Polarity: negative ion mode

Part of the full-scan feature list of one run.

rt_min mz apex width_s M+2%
0.31 146.899 2.7e1 24 -
0.37 248.938 3.5e1 26 -
0.51 248.942 3.3e1 13 -
0.58 161.892 3.6e1 8 -
0.71 288.934 7.6e2 5 -
0.71 272.957 7.2e2 5 -
0.71 402.917 5.0e2 4 -
0.71 418.894 3.8e2 4 -
0.71 304.914 3.7e2 5 -
0.71 532.875 3.3e2 4 -
0.71 274.957 2.7e2 4 -
0.71 404.918 1.8e2 4 -
0.71 102.989 2.9e1 4 -
0.73 114.989 9.7e1 5 -
0.73 130.981 8.8e1 4 -
0.75 174.955 3.3e2 5 -
0.83 333.059 2.8e2 6 -
0.85 259.023 1.6e2 6 -
0.85 355.090 1.5e2 4 -
0.87 603.004 2.0e2 6 -
0.87 165.039 1.9e2 4 -
0.87 237.060 5.0e1 4 -
0.87 129.019 4.1e1 8 -
0.90 565.047 1.0e3 8 8
0.90 606.075 6.2e2 5 -
0.90 316.741 3.2e2 5 -
0.90 360.718 1.8e2 8 -
0.90 318.739 1.6e2 3 -
0.90 126.905 1.4e2 4 -
0.90 535.041 1.2e2 11 -
0.90 608.084 5.1e1 6 -
0.92 195.050 5.5e2 4 -
0.92 663.071 3.7e1 8 -
0.94 536.163 3.0e3 4 -
0.94 698.217 1.5e3 3 -
0.94 341.106 1.0e3 4 -
0.94 377.086 1.6e2 7 -
0.94 179.055 1.4e2 4 -
0.94 323.032 7.1e1 5 -
0.94 597.104 2.9e1 8 -
0.95 210.043 4.6e2 4 -
0.95 424.025 2.9e2 3 -
0.95 540.057 1.4e2 5 -
0.97 106.981 9.2e1 7 -
0.97 191.021 2.9e1 6 -
0.99 133.013 3.3e2 11 -
0.99 115.003 2.0e2 11 -
0.99 579.022 4.3e1 6 -
1.00 100.968 1.1e2 14 -
1.00 196.972 5.7e1 9 -
1.02 407.068 3.1e1 12 -
1.02 250.942 2.6e1 6 -
1.04 214.902 5.7e1 11 -
1.04 210.905 5.3e1 10 -
1.05 216.903 7.7e1 13 -
1.07 218.907 3.7e1 11 -
1.11 213.904 6.2e1 12 -
1.11 212.901 3.9e1 4 -
1.11 399.985 3.6e1 11 -
1.11 322.957 3.4e1 7 -
1.17 159.892 3.4e1 7 -
1.22 122.970 4.5e1 12 -
1.24 210.042 5.2e2 5 -
1.24 106.981 2.4e2 4 -
1.26 163.060 2.9e1 7 -
1.28 422.023 1.1e3 3 -
1.31 439.042 5.8e1 12 -
1.31 164.893 5.7e1 10 -
1.31 582.000 5.4e1 7 -
1.33 172.988 1.7e2 5 -
1.33 250.944 6.3e1 18 -
1.33 232.914 4.8e1 4 -
1.33 158.892 4.7e1 35 -
1.33 322.969 4.6e1 4 -
1.33 228.917 3.9e1 6 -
1.33 236.919 3.8e1 6 -
1.33 150.988 3.6e1 4 -
1.33 247.942 2.9e1 7 -
1.33 236.968 2.9e1 4 -
1.34 407.069 8.2e1 5 -
1.34 246.937 5.6e1 14 -
1.34 320.959 5.2e1 5 -
1.34 250.940 4.7e1 13 -
1.36 167.021 9.7e1 4 -
1.38 620.013 5.3e1 16 -
1.41 272.087 1.8e2 7 -
1.41 143.047 5.7e1 6 -
1.41 431.966 5.0e1 9 -
1.41 427.955 4.4e1 5 -
1.41 288.066 3.1e1 5 -
1.41 179.046 3.0e1 6 -
1.43 306.076 4.1e2 7 8
1.43 361.997 1.4e2 7 -
1.43 359.995 8.0e1 7 -
1.43 671.078 7.9e1 5 -
1.43 799.023 6.9e1 8 -
1.43 667.079 6.6e1 6 -
1.43 254.080 6.1e1 7 -
1.43 431.957 6.0e1 6 109
1.43 430.957 4.7e1 6 -
